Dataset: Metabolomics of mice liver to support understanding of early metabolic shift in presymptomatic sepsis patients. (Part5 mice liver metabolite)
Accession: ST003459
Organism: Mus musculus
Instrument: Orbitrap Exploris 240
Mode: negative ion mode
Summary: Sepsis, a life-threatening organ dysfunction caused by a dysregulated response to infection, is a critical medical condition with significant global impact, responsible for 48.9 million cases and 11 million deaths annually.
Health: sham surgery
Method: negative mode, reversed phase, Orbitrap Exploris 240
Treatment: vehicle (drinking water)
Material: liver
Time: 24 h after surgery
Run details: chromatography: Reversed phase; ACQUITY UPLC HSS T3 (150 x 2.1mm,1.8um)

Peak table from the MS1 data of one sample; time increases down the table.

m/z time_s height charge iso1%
567.157 550 6.4e4 - -
271.228 550 5.1e4 - -
290.890 550 3.9e4 - -
159.008 550 3.8e4 - -
141.868 550 3.7e4 - -
263.866 550 3.6e4 - -
199.887 551 5.0e4 - -
416.150 551 4.3e4 - -
188.888 551 4.0e4 - -
474.192 551 3.7e4 - -
450.842 551 3.5e4 - -
622.761 552 5.6e4 - -
222.901 552 3.6e4 - -
624.707 552 4.3e4 - -
133.907 553 1.4e5 - -
793.690 553 4.3e4 - -
358.841 553 4.2e4 - -
156.895 553 3.6e4 - -
644.851 553 3.5e4 - -
744.784 553 3.4e4 - -
94.917 554 3.7e4 - -
766.695 554 3.3e4 - -
598.854 554 5.1e4 - -
463.890 554 4.4e4 - -
573.789 554 4.1e4 - -
490.132 555 4.7e4 - -
308.864 555 4.6e4 - -
187.098 555 3.5e4 - -
130.984 555 3.5e4 - -
186.114 555 3.4e4 - -
709.991 556 1.9e5 1 36
373.204 556 1.6e5 - -
421.078 556 1.3e5 - -
520.161 556 1.1e5 - -
699.961 556 1.0e5 1 30
480.103 556 9.2e4 - -
510.133 556 8.3e4 - -
564.060 556 7.7e4 - -
461.178 556 5.6e4 - -
447.092 556 5.2e4 - -
104.929 556 4.6e4 - -
372.207 556 4.2e4 - -
327.180 556 3.9e4 - -
305.870 556 3.8e4 - -
434.049 556 3.8e4 - -
117.000 556 3.6e4 - -
418.130 556 1.4e5 - -
431.107 556 7.5e4 - -
470.074 556 5.3e4 - -
402.066 556 5.1e4 - -
402.867 557 5.8e4 - -
619.290 557 5.2e4 - -
610.810 558 4.6e4 - -
657.749 558 3.9e4 - -
348.839 558 3.5e4 - -
538.826 558 3.3e4 - -
250.145 558 6.7e4 - -
155.897 558 5.4e4 - -
544.819 558 4.3e4 - -
530.792 558 3.5e4 - -
105.017 558 3.2e4 - -
371.291 559 5.3e4 - -
98.939 560 1.9e5 - -
132.923 560 1.7e5 - -
99.926 560 1.6e5 - -
219.951 560 1.5e5 - -
498.785 560 1.5e5 - -
350.857 560 1.4e5 - -
183.856 560 1.2e5 - -
158.939 560 1.0e5 - -
175.962 560 7.1e4 - -
223.951 560 6.3e4 - -
241.914 560 6.2e4 - -
174.926 560 4.8e4 - -
678.797 560 4.7e4 - -
89.941 560 4.7e4 - -
464.163 560 4.3e4 - -
288.937 560 4.0e4 - -
186.934 560 3.7e4 - -
611.717 560 3.4e4 - -
462.878 561 9.5e4 - -
403.849 561 4.5e4 - -
347.841 561 3.3e4 - -
102.933 562 6.3e4 - -
191.932 562 5.9e4 - -
464.803 562 4.2e4 - -
355.850 562 3.4e4 - -
127.942 562 3.2e4 - -
673.742 562 4.6e4 - -
102.957 562 3.5e4 - -
204.897 563 4.2e4 - -
309.857 563 4.2e4 - -
507.876 563 4.0e4 - -
384.874 563 3.9e4 - -
147.939 563 3.7e4 - -
492.195 564 1.6e5 1 35
794.084 564 5.5e4 - -
149.004 564 3.8e4 - -
84.991 564 3.4e4 - -
102.933 564 6.4e4 - -
378.157 564 6.3e4 - -
515.201 564 4.5e4 - -
455.786 564 3.2e4 - -
361.167 565 8.2e4 - -
616.768 565 4.6e4 - -
429.154 565 4.0e4 - -
248.922 565 3.9e4 - -
324.908 565 3.6e4 - -
624.707 565 3.6e4 - -
482.166 565 1.8e5 1 38
515.823 565 1.8e5 - -
471.115 565 1.1e5 - -
289.895 565 4.6e4 - -
463.890 565 4.1e4 - -
550.800 565 3.3e4 - -
461.159 566 1.1e5 - -
410.162 566 9.0e4 - -
539.102 566 8.1e4 - -
502.224 566 8.0e4 - -
607.090 566 7.2e4 - -
505.172 566 6.3e4 - -
675.078 566 6.1e4 - -
529.146 566 5.1e4 - -
294.880 566 4.1e4 - -
184.890 566 3.9e4 - -
617.045 566 3.3e4 - -
224.909 567 5.5e4 - -
102.933 567 7.0e4 - -
141.936 567 3.9e4 - -
209.919 567 3.7e4 - -
233.890 567 3.2e4 - -
100.953 568 3.5e4 - -
130.875 568 3.4e4 - -
223.901 569 1.3e5 - -
266.896 569 4.4e4 - -
515.823 569 1.5e5 - -
262.858 569 5.7e4 - -
175.962 569 5.4e4 - -
561.865 569 4.9e4 - -
350.858 569 4.7e4 - -
582.881 569 4.4e4 - -
274.960 569 4.3e4 - -
251.938 569 4.2e4 - -
83.931 569 4.0e4 - -
678.796 569 3.5e4 - -
75.009 569 3.5e4 - -
766.695 569 3.4e4 - -
398.887 570 3.7e4 - -
372.899 570 3.6e4 - -
451.808 570 3.3e4 - -
121.905 571 4.8e4 - -
198.932 571 4.5e4 - -
248.922 571 3.6e4 - -
462.878 571 1.1e5 - -
172.894 571 6.0e4 - -
349.903 571 5.0e4 - -
214.880 571 3.5e4 - -
617.358 572 1.5e5 1 37
541.824 572 3.3e4 - -
305.870 572 3.2e4 - -
557.812 573 3.8e4 - -
393.894 573 5.9e4 - -
233.890 573 3.7e4 - -
246.908 573 3.5e4 - -
661.384 574 9.2e4 - -
666.060 574 5.4e4 - -
624.707 574 5.1e4 - -
426.829 574 3.9e4 - -
518.832 574 3.3e4 - -
464.164 574 3.2e4 - -
793.690 575 4.3e4 - -
256.921 575 3.9e4 - -
102.933 575 7.8e4 - -
539.102 575 4.7e4 - -
530.792 575 3.7e4 - -
221.843 575 3.5e4 - -
309.174 575 3.4e4 - -
174.865 575 3.2e4 - -
206.855 576 6.1e4 - -
705.410 576 5.6e4 - -
325.907 576 4.6e4 - -
104.929 576 4.4e4 - -
672.780 576 3.9e4 - -
324.908 576 3.4e4 - -
463.890 577 3.8e4 - -
520.910 577 3.8e4 - -
149.004 577 3.6e4 - -
130.984 577 3.5e4 - -
333.865 577 3.3e4 - -
147.935 577 3.3e4 - -
115.921 579 1.9e5 - -
98.939 579 1.5e5 - -
219.951 579 1.2e5 - -
132.923 579 1.1e5 - -
83.931 579 4.9e4 - -
309.857 579 4.8e4 - -
87.925 579 4.5e4 - -
174.926 579 3.9e4 - -
690.749 579 3.8e4 - -
271.874 579 3.3e4 - -
466.796 580 3.2e4 - -
527.807 581 1.7e5 - -
219.951 581 1.2e5 - -
223.901 581 1.1e5 - -
183.856 581 9.2e4 - -
561.865 581 7.6e4 - -
262.858 581 7.4e4 - -
114.949 581 5.4e4 - -
406.862 581 5.1e4 - -
259.872 581 4.3e4 - -
678.796 581 4.2e4 - -
357.922 581 3.8e4 - -
583.811 581 3.6e4 - -
519.778 582 3.9e4 - -
414.851 582 3.3e4 - -
294.954 583 5.3e4 - -
218.952 583 4.1e4 - -
89.941 583 3.5e4 - -
517.779 584 4.0e4 - -
102.934 585 6.7e4 - -
616.768 585 3.5e4 - -
372.899 585 3.4e4 - -
152.978 585 3.4e4 - -
209.919 586 3.5e4 - -
728.811 586 3.2e4 - -
241.914 586 5.8e4 - -
188.888 586 3.8e4 - -
327.906 586 3.5e4 - -
231.871 587 4.2e4 - -
483.791 587 3.9e4 - -
175.962 588 5.2e4 - -
182.902 588 3.2e4 - -
860.677 588 3.8e4 - -
524.775 589 4.6e4 - -
672.780 589 3.9e4 - -
324.846 589 3.3e4 - -
102.933 590 6.8e4 - -
204.018 590 6.3e4 - -
353.212 590 3.7e4 - -
184.890 590 3.7e4 - -
214.880 590 3.5e4 - -
223.951 590 3.3e4 - -
83.931 591 3.8e4 - -
325.907 591 3.6e4 - -
251.915 591 3.3e4 - -
147.935 591 3.2e4 - -
754.739 592 7.4e4 - -
274.859 592 5.1e4 - -
358.841 592 4.4e4 - -
407.879 592 3.6e4 - -
530.791 592 3.4e4 - -
338.874 592 2.2e5 - -
527.807 592 1.7e5 - -
98.939 592 1.4e5 - -
132.923 592 1.2e5 - -
223.901 592 1.1e5 - -
350.858 592 1.1e5 - -
498.784 592 1.1e5 - -
262.858 592 7.3e4 - -
201.867 592 4.9e4 - -
678.796 592 4.8e4 - -
657.717 592 3.8e4 - -
260.902 592 3.3e4 - -
102.933 594 6.4e4 - -
384.874 594 4.0e4 - -
156.895 594 3.8e4 - -
270.971 594 4.7e4 - -
477.778 594 3.4e4 - -
333.864 595 3.4e4 - -
163.897 596 9.9e4 - -
127.942 596 4.8e4 - -
147.942 596 3.4e4 - -
218.952 596 3.4e4 - -
579.812 596 3.3e4 - -
223.901 596 9.8e4 - -
349.867 596 4.8e4 - -
256.868 596 4.1e4 - -
102.957 596 3.7e4 - -
171.947 596 3.7e4 - -
219.951 597 1.0e5 - -
468.816 597 3.5e4 - -
488.779 597 3.4e4 - -
612.331 598 1.8e5 - -
297.925 598 4.3e4 - -
410.812 598 3.9e4 - -
550.799 598 3.4e4 - -
596.010 599 1.9e5 1 48
102.934 599 8.3e4 - -
619.016 599 5.4e4 - -
474.781 600 4.3e4 - -
518.831 600 3.9e4 - -
147.939 600 3.8e4 - -
426.829 600 3.6e4 - -
178.904 600 4.7e4 - -
480.793 600 3.9e4 - -
689.094 600 3.5e4 - -
588.331 601 2.0e5 1 38
223.901 601 9.4e4 - -
475.175 601 5.5e4 - -
485.131 601 4.8e4 - -
553.118 601 4.1e4 - -
417.849 601 3.5e4 - -
141.936 601 3.4e4 - -
407.187 602 1.3e5 - -
330.899 602 4.2e4 - -
424.178 602 3.7e4 - -
517.779 602 3.5e4 - -
319.890 602 3.2e4 - -
149.887 602 2.0e5 - -
535.807 602 3.5e4 - -
519.778 602 3.2e4 - -
390.098 603 7.3e4 - -
341.076 603 7.0e4 - -
500.278 603 4.9e4 - -
370.041 603 4.8e4 - -
355.849 603 3.5e4 - -
384.874 603 3.5e4 - -
309.174 603 3.4e4 - -
117.000 604 3.5e4 - -
744.784 604 3.5e4 - -
616.768 604 3.5e4 - -
102.934 604 7.7e4 - -
219.948 604 7.0e4 - -
327.831 604 5.4e4 - -
257.920 604 4.5e4 - -
302.874 604 3.9e4 - -
344.864 604 3.3e4 - -
493.855 604 3.3e4 - -
203.074 605 3.4e4 - -
756.740 605 3.2e4 - -
624.754 606 4.1e4 - -
251.938 606 4.1e4 - -
579.810 606 3.3e4 - -
544.818 607 3.5e4 - -
690.749 608 3.3e4 - -
204.897 608 3.3e4 - -
231.871 608 3.3e4 - -
223.901 609 1.0e5 - -
407.879 609 4.3e4 - -
121.923 609 4.1e4 - -
187.098 609 3.6e4 - -
325.907 609 3.4e4 - -
348.839 609 3.3e4 - -
263.866 610 5.4e4 - -
669.749 610 3.6e4 - -
327.906 610 4.2e4 - -
274.960 610 3.9e4 - -
522.776 610 3.3e4 - -
266.896 612 3.9e4 - -
372.901 612 3.6e4 - -
355.849 612 3.3e4 - -
483.792 612 4.1e4 - -
579.811 612 3.9e4 - -
157.863 613 3.3e4 - -
556.720 614 3.5e4 - -
611.717 614 3.4e4 - -
365.884 614 3.4e4 - -
189.940 614 3.2e4 - -
221.842 615 3.8e4 - -
344.864 615 3.3e4 - -
156.895 615 3.3e4 - -
673.742 615 4.7e4 - -
407.879 615 3.8e4 - -
342.854 615 3.7e4 - -
175.962 616 5.4e4 - -
463.890 616 3.6e4 - -
186.904 617 1.5e5 - -
121.904 617 5.6e4 - -
126.874 617 5.0e4 - -
165.844 617 4.8e4 - -
136.906 617 4.0e4 - -
89.941 617 4.0e4 - -
173.876 617 3.6e4 - -
481.792 617 3.5e4 - -
209.919 617 3.5e4 - -
131.944 617 3.3e4 - -
219.845 617 5.3e4 - -
299.259 617 3.6e4 - -
539.825 617 3.4e4 - -
404.954 617 3.4e4 - -
102.933 618 7.4e4 - -
178.904 618 4.0e4 - -
657.717 618 3.7e4 - -
147.947 618 3.6e4 - -
231.871 618 3.4e4 - -
624.707 619 4.5e4 - -
515.823 619 1.9e5 - -
338.874 619 1.3e5 - -
498.784 619 1.2e5 - -
223.902 619 1.2e5 - -
527.807 619 1.0e5 - -
132.923 619 7.4e4 - -
83.931 619 5.5e4 - -
350.858 619 4.8e4 - -
262.858 619 4.5e4 - -
597.790 619 4.1e4 - -
130.984 619 3.7e4 - -
290.890 619 3.4e4 - -
246.908 619 3.3e4 - -
102.934 620 6.9e4 - -
